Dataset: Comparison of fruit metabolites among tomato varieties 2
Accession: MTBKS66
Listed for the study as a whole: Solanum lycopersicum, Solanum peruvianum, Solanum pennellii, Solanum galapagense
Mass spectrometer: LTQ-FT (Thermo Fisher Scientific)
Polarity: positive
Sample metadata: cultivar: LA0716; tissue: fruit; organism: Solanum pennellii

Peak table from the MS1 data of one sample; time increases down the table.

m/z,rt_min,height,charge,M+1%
545.348,43.92,4.3e4,-,-
506.336,43.92,3.0e4,-,-
917.555,43.92,2.8e4,-,-
731.411,43.92,2.6e4,2,101
443.271,43.92,1.5e4,-,-
938.556,43.92,1.1e4,-,-
966.614,43.95,1.7e5,1,52
457.287,43.95,1.4e5,1,9
1083.578,43.95,1.4e5,1,59
492.311,43.95,6.8e4,-,-
973.522,43.95,3.6e4,1,35
458.291,43.95,2.7e4,-,-
492.326,43.95,2.5e4,-,-
545.388,43.95,1.8e4,-,-
852.328,43.95,1.7e4,-,-
492.331,43.95,1.6e4,-,-
742.481,43.95,1.6e4,-,-
497.266,43.95,1.3e4,-,-
494.265,43.98,1.7e4,-,-
520.351,43.98,1.1e4,-,-
513.239,44.00,1.7e4,-,-
1141.671,44.03,1.2e4,-,-
811.422,44.09,5.2e4,-,-
378.040,44.09,5.0e4,-,-
1118.733,44.09,4.0e4,-,-
309.999,44.09,2.6e4,-,-
784.589,44.09,2.0e4,-,-
810.900,44.09,1.6e4,-,-
540.604,44.09,1.2e4,-,-
540.614,44.12,8.5e4,3,62
853.501,44.12,4.2e4,1,49
381.037,44.12,3.1e4,-,-
609.293,44.12,2.8e4,-,-
835.539,44.12,1.4e4,-,-
470.358,44.12,1.4e4,-,-
888.537,44.12,1.2e4,-,-
428.265,44.18,9.2e4,1,23
810.399,44.18,1.6e4,-,-
309.998,44.21,2.3e4,-,-
781.585,44.21,1.6e4,-,-
428.260,44.21,1.3e4,-,-
619.532,44.24,1.5e4,-,-
327.272,44.24,1.1e4,-,-
731.408,44.27,5.5e4,2,70
469.356,44.27,3.4e4,-,-
318.663,44.27,2.6e4,-,-
513.239,44.27,2.2e4,-,-
387.243,44.27,1.9e4,-,-
1084.576,44.30,8.5e4,1,34
987.536,44.30,7.6e4,-,-
492.310,44.30,5.7e4,1,26
494.265,44.30,3.4e4,2,47
475.285,44.30,3.4e4,-,-
931.569,44.30,1.8e4,-,-
989.543,44.30,1.3e4,-,-
475.298,44.30,1.2e4,-,-
235.176,44.30,1.2e4,-,-
966.609,44.32,1.5e5,1,48
513.248,44.32,1.2e5,1,23
971.561,44.32,1.0e5,1,46
497.274,44.32,7.8e4,1,26
545.346,44.32,2.1e4,-,-
1495.795,44.32,1.5e4,-,-
952.591,44.37,3.7e4,1,58
1123.687,44.44,7.8e4,-,-
609.271,44.44,7.0e4,1,45
382.030,44.44,2.1e4,-,-
673.483,44.44,1.7e4,-,-
380.037,44.44,1.4e4,-,-
1139.661,44.47,5.7e4,-,-
380.029,44.47,3.0e4,-,-
682.405,44.50,8.4e4,1,31
485.312,44.50,4.2e4,-,-
609.293,44.50,3.2e4,1,28
1125.694,44.50,2.0e4,-,-
811.924,44.53,2.3e4,-,-
736.496,44.53,2.0e4,-,-
415.270,44.53,1.4e4,-,-
854.588,44.57,2.8e4,-,-
266.233,44.57,2.3e4,-,-
744.557,44.57,2.0e4,-,-
1124.641,44.57,1.1e4,-,-
1140.664,44.60,3.6e4,-,-
731.910,44.60,2.2e4,-,-
698.711,44.60,2.0e4,3,144
943.641,44.60,1.4e4,-,-
1103.710,44.60,1.3e4,-,-
835.538,44.60,1.2e4,-,-
786.499,44.64,4.6e4,1,51
506.298,44.64,3.4e4,-,-
471.261,44.67,4.5e4,-,-
980.589,44.67,3.0e4,1,56
722.508,44.67,1.5e4,-,-
1084.535,44.67,1.2e4,-,-
522.358,44.71,2.3e4,-,-
810.563,44.74,5.8e4,1,42
373.223,44.78,2.4e4,-,-
952.592,44.78,2.0e4,-,-
709.466,44.78,1.7e4,-,-
610.288,44.81,1.5e5,-,-
381.037,44.81,3.0e4,-,-
981.628,44.81,1.8e4,-,-
704.455,44.81,1.4e4,-,-
1495.793,44.81,1.4e4,-,-
325.322,44.81,1.3e4,-,-
1124.690,44.84,5.3e4,-,-
377.042,44.88,1.0e5,1,13
1048.068,44.88,3.3e4,-,-
678.481,44.88,1.9e4,-,-
766.540,44.90,1.0e5,1,39
318.663,44.90,5.3e4,-,-
787.470,44.90,2.3e4,-,-
1083.529,44.90,2.0e4,1,70
249.206,44.90,2.0e4,-,-
740.400,44.93,4.1e4,2,58
380.036,44.96,1.4e5,-,-
731.411,44.96,9.2e4,2,65
326.650,44.96,1.6e4,-,-
766.515,44.96,1.3e4,-,-
475.303,44.96,1.2e4,-,-
968.562,44.99,1.5e5,2,85
739.397,44.99,4.2e4,2,110
977.047,44.99,2.0e4,1,86
861.534,44.99,1.9e4,-,-
387.234,45.02,1.0e5,-,-
931.572,45.02,1.0e5,1,40
458.290,45.02,5.0e4,-,-
499.329,45.02,4.1e4,-,-
497.275,45.02,3.6e4,-,-
308.002,45.02,3.5e4,-,-
514.780,45.02,3.1e4,-,-
723.423,45.02,2.9e4,2,98
696.423,45.02,2.9e4,-,-
1441.908,45.02,2.7e4,-,-
810.426,45.04,7.2e4,-,-
1048.571,45.04,2.5e4,-,-
716.527,45.07,1.9e4,-,-
722.512,45.10,1.8e5,1,33
743.444,45.10,3.1e4,-,-
506.334,45.13,4.5e4,-,-
743.438,45.13,4.3e4,-,-
559.362,45.16,5.1e4,-,-
966.545,45.20,1.1e5,1,37
994.644,45.20,8.9e4,1,41
850.333,45.20,6.8e4,1,73
709.469,45.20,5.7e4,1,63
472.301,45.20,4.3e4,-,-
369.228,45.20,3.6e4,-,-
1440.812,45.20,3.2e4,1,80
853.331,45.20,2.8e4,-,-
609.301,45.20,2.0e4,-,-
981.638,45.23,1.7e5,1,30
968.565,45.23,1.4e5,1,53
1205.705,45.23,9.1e4,1,99
285.134,45.23,8.0e4,-,-
1440.927,45.23,6.7e4,1,60
1019.641,45.23,5.4e4,1,55
1207.202,45.23,4.6e4,-,-
1198.232,45.23,3.7e4,-,-
970.065,45.23,3.5e4,-,-
545.348,45.23,3.2e4,-,-
458.272,45.23,2.8e4,-,-
1214.170,45.23,2.4e4,-,-
388.238,45.23,2.1e4,-,-
457.288,45.27,1.5e5,1,13
913.528,45.27,6.7e4,1,54
562.365,45.27,5.8e4,-,-
492.310,45.27,2.8e4,-,-
458.293,45.27,2.7e4,-,-
1440.875,45.27,2.3e4,1,138
1206.146,45.27,2.1e4,-,-
559.366,45.30,9.8e4,-,-
949.520,45.30,6.7e4,1,63
1423.899,45.30,5.7e4,1,86
843.523,45.30,4.3e4,-,-
949.651,45.30,3.6e4,-,-
966.679,45.30,3.6e4,-,-
387.247,45.30,3.2e4,-,-
850.318,45.30,2.3e4,-,-
968.541,45.30,2.1e4,-,-
987.492,45.30,1.9e4,-,-
967.575,45.33,1.2e5,-,-
966.649,45.33,7.6e4,1,66
971.522,45.33,3.1e4,-,-
1495.777,45.33,3.0e4,-,-
969.065,45.37,1.6e5,-,-
931.583,45.37,3.5e4,-,-
661.462,45.37,2.8e4,-,-
980.584,45.37,2.4e4,-,-
966.516,45.37,1.9e4,-,-
731.415,45.40,5.9e4,-,-
966.546,45.40,5.8e4,-,-
476.296,45.40,4.6e4,-,-
699.414,45.40,3.5e4,-,-
976.546,45.40,3.2e4,2,104
1085.578,45.40,2.6e4,-,-
678.466,45.40,2.1e4,-,-
678.483,45.43,1.4e5,1,41
1123.694,45.49,5.9e4,1,69
609.271,45.49,5.2e4,-,-
1047.572,45.49,2.4e4,2,130
699.048,45.49,1.7e4,-,-
376.035,45.52,7.7e4,-,-
655.389,45.52,7.6e4,1,33
1083.564,45.52,7.1e4,-,-
810.424,45.52,6.9e4,2,84
617.431,45.52,4.2e4,-,-
540.615,45.52,3.6e4,-,-
639.411,45.52,3.5e4,-,-
648.474,45.52,3.4e4,-,-
1139.665,45.52,3.0e4,-,-
1118.739,45.52,1.8e4,-,-
382.031,45.52,1.7e4,-,-
489.310,45.55,5.8e4,-,-
740.464,45.55,2.1e4,-,-
1001.553,45.55,1.6e4,-,-
610.292,45.58,1.1e5,-,-
506.337,45.58,8.8e4,-,-
573.402,45.58,2.3e4,-,-
527.266,45.58,1.8e4,-,-
318.663,45.61,4.9e4,-,-
705.430,45.61,3.4e4,-,-
309.999,45.61,2.2e4,-,-
611.360,45.64,1.1e5,-,-
731.410,45.64,5.3e4,-,-
982.640,45.64,5.2e4,-,-
471.290,45.64,4.2e4,-,-
1102.715,45.64,3.3e4,-,-
604.447,45.64,3.2e4,-,-
967.545,45.64,3.0e4,1,93
850.337,45.68,8.7e4,1,47
559.367,45.68,7.5e4,1,35
966.648,45.68,6.9e4,1,52
968.600,45.68,6.2e4,-,-
709.470,45.68,5.5e4,1,50
285.134,45.68,5.0e4,-,-
573.407,45.68,4.5e4,-,-
595.390,45.68,4.1e4,-,-
369.230,45.68,4.1e4,-,-
604.452,45.68,4.0e4,-,-
1019.651,45.68,3.6e4,-,-
609.302,45.68,1.9e4,-,-
1205.720,45.71,9.5e4,2,107
458.279,45.71,6.8e4,-,-
709.477,45.71,4.8e4,1,57
590.425,45.71,4.7e4,1,40
1440.934,45.71,4.7e4,1,72
457.266,45.71,4.1e4,-,-
562.366,45.71,3.8e4,-,-
987.497,45.71,3.1e4,-,-
1441.882,45.71,2.8e4,-,-
966.542,45.75,7.4e4,-,-
387.234,45.75,6.0e4,-,-
731.418,45.75,5.9e4,-,-
493.324,45.75,5.9e4,-,-
949.520,45.75,5.5e4,-,-
1190.841,45.75,4.6e4,-,-
1084.564,45.75,3.4e4,-,-
310.311,45.75,1.9e4,-,-
913.549,45.78,4.9e4,1,67
1101.727,45.78,3.7e4,1,60
987.523,45.78,3.6e4,-,-
1214.711,45.78,2.9e4,-,-
971.526,45.78,2.2e4,-,-
387.247,45.78,1.4e4,-,-
547.412,45.81,5.9e4,-,-
529.381,45.81,4.8e4,-,-
977.056,45.81,4.4e4,2,94
457.267,45.81,3.5e4,-,-
369.231,45.81,2.7e4,-,-
982.651,45.81,2.5e4,-,-
285.136,45.85,7.0e4,-,-
949.654,45.85,3.4e4,1,92
949.452,45.85,2.0e4,-,-
978.059,45.88,3.5e4,-,-
852.313,45.88,1.8e4,-,-
949.510,45.92,8.9e4,1,71
969.581,45.92,5.5e4,-,-
560.424,45.95,7.3e4,-,-
810.434,45.95,3.3e4,-,-
377.045,45.95,3.0e4,-,-
502.380,45.99,1.5e5,-,-
567.338,45.99,6.8e4,-,-
551.363,45.99,3.3e4,-,-
968.613,46.02,1.8e5,-,-
492.319,46.02,1.3e5,-,-
567.332,46.02,5.6e4,-,-
379.039,46.02,5.3e4,-,-
560.418,46.02,4.0e4,-,-
529.375,46.02,3.3e4,-,-
546.392,46.02,3.2e4,-,-
731.909,46.02,2.1e4,-,-
1085.590,46.02,1.7e4,-,-
1083.575,46.06,9.4e4,-,-
1047.569,46.06,2.0e4,-,-
380.035,46.09,1.5e5,-,-
523.306,46.09,1.1e5,1,20
516.392,46.09,1.1e5,1,21
507.332,46.09,6.6e4,1,25
485.351,46.09,5.7e4,1,27
634.457,46.09,3.5e4,-,-
530.409,46.09,3.1e4,-,-
308.001,46.09,2.0e4,-,-
309.999,46.09,2.0e4,-,-
1118.739,46.09,1.9e4,-,-
382.032,46.09,1.6e4,-,-
716.525,46.12,1.6e5,1,30
503.379,46.12,9.8e4,-,-
810.424,46.12,7.7e4,2,83
1123.694,46.12,6.4e4,-,-
441.323,46.12,5.7e4,-,-
235.179,46.12,5.6e4,-,-
1139.666,46.12,3.6e4,-,-
540.950,46.12,3.4e4,-,-
458.342,46.12,3.2e4,-,-
472.366,46.15,9.1e4,1,21
463.306,46.15,5.2e4,-,-
479.280,46.15,4.5e4,-,-
414.323,46.15,4.5e4,-,-
441.325,46.19,7.1e4,1,26
485.353,46.19,4.0e4,-,-
318.663,46.19,3.1e4,-,-
1083.590,46.22,9.3e4,-,-
610.283,46.22,2.6e4,-,-
486.383,46.22,2.5e4,-,-
949.627,46.26,1.0e5,1,65
949.519,46.26,9.1e4,1,41
949.649,46.26,4.0e4,1,57
977.557,46.26,2.9e4,2,76
1190.800,46.26,1.9e4,1,95
1191.762,46.26,1.7e4,-,-
457.298,46.26,1.6e4,-,-
851.340,46.26,1.4e4,-,-
472.357,46.26,1.3e4,-,-
913.572,46.29,1.1e5,1,51
457.273,46.29,6.3e4,-,-
731.417,46.29,4.8e4,2,57
559.366,46.29,4.3e4,-,-
1206.219,46.29,4.1e4,-,-
914.553,46.29,2.6e4,-,-
913.528,46.29,2.1e4,-,-
950.544,46.32,1.7e5,1,47
369.231,46.32,2.7e4,-,-
913.549,46.32,2.2e4,-,-
492.310,46.32,1.7e4,-,-
852.335,46.36,3.0e4,-,-
977.056,46.36,2.8e4,1,78
1190.837,46.39,9.7e4,1,50
850.335,46.39,3.6e4,-,-
980.586,46.39,2.2e4,-,-
497.275,46.39,1.8e4,-,-
318.664,46.39,1.8e4,-,-
1190.758,46.39,1.6e4,-,-
387.245,46.39,1.5e4,-,-
489.310,46.43,1.1e5,-,-
388.242,46.43,4.4e4,-,-
428.341,46.43,3.8e4,-,-
397.298,46.43,3.4e4,-,-
419.280,46.43,3.0e4,-,-
471.316,46.43,1.4e4,-,-
414.324,46.46,8.5e4,-,-
1001.557,46.46,7.4e4,-,-
985.585,46.46,6.0e4,-,-
380.035,46.49,1.6e5,-,-
963.602,46.49,8.1e4,-,-
1123.694,46.49,6.7e4,-,-
546.403,46.49,4.8e4,-,-
370.296,46.49,2.9e4,-,-
611.290,46.49,2.8e4,-,-
718.536,46.49,2.1e4,-,-
981.591,46.49,2.1e4,-,-
506.335,46.53,1.5e5,-,-
378.031,46.53,6.9e4,-,-
1101.716,46.53,4.3e4,-,-
325.671,46.53,3.8e4,-,-
527.264,46.53,2.8e4,-,-
520.351,46.53,2.5e4,-,-
308.002,46.53,2.3e4,-,-
716.508,46.53,1.8e4,-,-
994.575,46.56,7.2e4,-,-
1482.929,46.60,2.7e4,-,-
573.380,46.63,7.5e4,-,-
999.553,46.63,3.7e4,1,64
1004.583,46.63,3.7e4,2,78
1008.636,46.63,2.7e4,1,99
997.074,46.63,2.7e4,-,-
1097.571,46.63,2.4e4,-,-
576.377,46.63,2.1e4,-,-
996.545,46.63,1.7e4,2,102
506.346,46.63,1.2e4,-,-
977.598,46.66,1.7e5,1,61
1047.676,46.66,6.9e4,1,57
994.683,46.66,5.9e4,1,43
527.267,46.66,3.9e4,-,-
1240.726,46.66,3.5e4,-,-
1008.613,46.66,3.3e4,1,34
977.659,46.66,3.2e4,-,-
610.282,46.66,2.8e4,-,-
394.324,46.66,1.9e4,-,-
995.701,46.66,1.4e4,-,-
